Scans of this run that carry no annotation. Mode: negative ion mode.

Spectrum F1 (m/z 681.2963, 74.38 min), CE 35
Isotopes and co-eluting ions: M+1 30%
443.2074 68
467.0137 63
509.2526 421
510.2312 529
526.0327 72
551.0550 619
552.0798 999
593.0493 205
594.2103 967
613.4733 75
634.9659 59
636.0811 219
644.5377 79
664.5403 156

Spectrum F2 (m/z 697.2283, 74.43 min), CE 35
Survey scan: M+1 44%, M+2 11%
297.2766 65
311.2203 72
339.2610 50
341.3061 167
395.2223 144
457.2916 92
489.3647 74
501.2316 999
519.2002 116
521.2988 707
551.2350 84
651.2521 69
653.2678 108
679.4843 48

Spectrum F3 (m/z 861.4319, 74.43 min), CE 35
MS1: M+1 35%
324.2021 588
578.3649 418
585.0139 809
658.3562 761
698.5139 653
730.7576 471
739.9443 653
757.0291 620
778.3853 459
800.2659 807
815.0629 710
825.7889 999
842.7203 523
843.4172 352

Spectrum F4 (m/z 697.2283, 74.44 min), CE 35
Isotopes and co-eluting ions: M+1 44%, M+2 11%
311.3238 106
339.1765 64
341.2073 147
353.2302 64
395.2030 218
489.1407 66
501.2986 999
502.3084 357
504.0380 80
519.1467 148
521.2950 437
522.3292 122
651.1524 82
679.3758 92

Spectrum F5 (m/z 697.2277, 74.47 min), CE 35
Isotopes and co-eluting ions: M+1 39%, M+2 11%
295.1608 60
311.2300 72
341.0655 172
351.2401 58
395.2097 138
417.1270 43
457.2979 60
501.3072 999
503.3158 43
519.2797 147
521.2402 738
551.2629 58
653.3068 145
679.3189 77

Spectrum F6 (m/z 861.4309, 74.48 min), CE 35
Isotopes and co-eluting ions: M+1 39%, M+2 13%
397.0333 263
480.5605 108
623.3918 246
658.3124 221
725.7197 127
729.0797 170
732.8364 290
763.0118 161
782.9507 166
806.6344 104
815.4530 418
823.3303 98
825.3760 167
843.3027 999

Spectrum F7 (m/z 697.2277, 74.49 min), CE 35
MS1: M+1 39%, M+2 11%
311.1749 152
340.2490 156
341.3194 147
351.2621 86
395.2225 203
457.2865 134
489.2644 79
501.2446 999
502.2962 550
519.2618 113
521.4196 856
522.2606 307
651.3468 165
654.1908 106

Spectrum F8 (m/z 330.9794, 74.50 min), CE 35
167.0438 58
172.1850 97
180.9287 136
215.1822 69
235.0054 165
243.1355 84
269.3075 37
273.0326 36
285.1193 406
286.8984 95
293.0147 35
311.1976 118
312.8261 999
315.2759 82

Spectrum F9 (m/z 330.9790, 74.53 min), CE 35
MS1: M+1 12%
118.9672 28
120.8999 11
180.9974 101
233.1586 13
235.0383 14
247.1204 16
256.9368 41
285.2297 176
286.7797 20
295.0385 36
299.1641 11
311.0272 51
313.3713 999
315.1850 67

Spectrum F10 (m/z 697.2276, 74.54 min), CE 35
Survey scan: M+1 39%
341.0984 101
395.3044 172
489.2875 96
490.4136 75
501.1639 999
502.2717 585
504.2024 72
519.2286 171
521.3721 469
522.3621 412
551.3399 159
552.2400 92
653.2437 72
679.0950 71

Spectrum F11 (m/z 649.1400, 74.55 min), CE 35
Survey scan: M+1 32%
337.2620 47
349.1349 30
357.2814 22
445.3314 26
495.4080 18
563.1924 22
565.7073 43
573.4960 20
581.4296 19
588.3307 30
590.5056 19
602.8590 42
605.3030 999
631.1315 54

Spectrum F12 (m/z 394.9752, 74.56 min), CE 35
311.2555 13
331.1120 999
349.2049 24
377.3616 12

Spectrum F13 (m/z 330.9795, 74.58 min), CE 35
155.1539 12
181.0358 84
205.2090 17
234.8392 26
241.0935 19
268.2757 12
270.2433 14
285.1263 138
286.2179 15
287.1498 60
289.0327 16
313.2040 999
314.1856 24

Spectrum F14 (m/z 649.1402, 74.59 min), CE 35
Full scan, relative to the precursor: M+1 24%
201.0578 14
314.0456 32
349.0673 14
387.3931 32
420.2637 24
523.3444 12
551.5580 42
574.6199 19
588.2073 45
602.7900 127
605.2820 999
612.8452 24
617.3803 33
631.0349 104

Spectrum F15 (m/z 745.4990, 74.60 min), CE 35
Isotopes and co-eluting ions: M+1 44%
255.2937 693
279.3069 999
391.1649 50
415.3503 153
465.4763 45
483.4180 111
489.4077 186
507.4001 106
564.4363 24
681.1053 72
687.4044 25
699.1216 39
699.9028 31
726.2548 32

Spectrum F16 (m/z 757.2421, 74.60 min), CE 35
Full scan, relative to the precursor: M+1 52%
293.1608 107
383.3058 168
395.1668 147
401.1086 197
409.4649 86
429.3011 117
487.2626 83
531.1736 503
567.2404 208
581.2764 999
587.4752 99
695.4365 110
738.8465 102
739.4612 174

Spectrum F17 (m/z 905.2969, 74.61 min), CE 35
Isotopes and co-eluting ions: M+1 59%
353.1492 38
409.1366 19
515.2851 16
531.3853 31
533.2316 18
711.4706 28
733.6346 20
768.9865 25
816.5645 15
843.0486 14
844.6237 14
847.8224 23
875.4100 512
887.2964 999

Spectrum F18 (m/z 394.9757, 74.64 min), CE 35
311.2014 13
331.1484 999
333.2512 11
349.2028 10

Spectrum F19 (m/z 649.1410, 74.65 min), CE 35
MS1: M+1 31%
447.3801 35
495.5372 35
549.6556 43
573.4230 66
575.4646 84
585.4317 37
587.4135 53
605.2387 999
613.0865 34
617.6594 46
620.8770 56
621.7856 77
630.3373 38
631.2455 72

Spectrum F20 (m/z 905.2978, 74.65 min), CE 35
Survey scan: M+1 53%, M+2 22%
338.2483 14
353.2248 65
383.3666 12
409.1322 24
515.3771 38
524.2335 13
697.3098 12
750.3018 18
843.2385 21
844.7598 24
860.7209 11
874.7036 15
875.3923 482
887.3771 999

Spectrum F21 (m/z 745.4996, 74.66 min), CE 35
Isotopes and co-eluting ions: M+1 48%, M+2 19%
255.2747 999
279.3346 890
311.3878 42
391.0780 28
415.1993 136
483.3437 130
489.4272 174
507.5519 126
671.7101 21
681.2213 158
699.2349 64
701.0416 57
709.3101 20
727.6414 80

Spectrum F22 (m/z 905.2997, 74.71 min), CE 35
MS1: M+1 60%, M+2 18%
305.9474 13
353.1216 28
515.3081 22
531.3986 14
699.2253 12
729.1826 19
768.5975 12
860.2405 13
869.0745 14
875.3537 416
887.2415 999

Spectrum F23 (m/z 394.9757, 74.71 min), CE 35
331.0735 999
349.0250 10
351.1191 12

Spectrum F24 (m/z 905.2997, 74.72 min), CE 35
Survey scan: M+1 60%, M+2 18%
353.3185 57
355.4359 16
411.4800 16
516.3901 23
549.6560 23
676.5000 18
694.9563 20
729.0574 12
775.5258 13
862.1317 21
875.2990 163
876.2706 418
887.1808 275
888.3413 999

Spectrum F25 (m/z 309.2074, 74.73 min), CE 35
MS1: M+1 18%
171.0460 376
183.1209 79
185.0648 89
197.1576 142
201.1034 91
209.1261 195
213.1094 47
219.2726 86
229.2063 47
251.2452 48
263.2214 41
273.2715 167
281.3079 81
291.2241 999

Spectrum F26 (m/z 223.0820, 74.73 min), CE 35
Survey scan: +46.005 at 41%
162.9749 999
177.0604 24
180.8925 17
205.1823 14

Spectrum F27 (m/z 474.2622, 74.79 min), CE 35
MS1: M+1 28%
196.0210 20
214.1598 17
277.2534 999

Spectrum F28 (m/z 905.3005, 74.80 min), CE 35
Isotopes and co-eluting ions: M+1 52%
339.0707 16
353.2388 44
504.3012 19
598.8734 16
603.2754 29
637.5975 16
693.4338 17
729.3982 33
769.3745 34
875.2936 441
876.3278 586
886.3018 32
887.3216 932
888.4064 999

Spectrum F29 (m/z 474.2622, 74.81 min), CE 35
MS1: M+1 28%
196.0777 22
214.1005 15
277.2225 999
278.2690 247

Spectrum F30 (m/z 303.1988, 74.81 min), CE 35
275.1776 14
285.2056 999
287.2774 22

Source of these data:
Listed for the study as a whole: Petroselinum crispum, blank sample
Instrument: LTQ-FT (Thermo Fisher Scientific)
Sample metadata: organism: Petroselinum crispum; tissue: shoot; cultivar: Paramount; treatment: cultivation shelf grown
Study: LC-MS analysis of parsley
Repository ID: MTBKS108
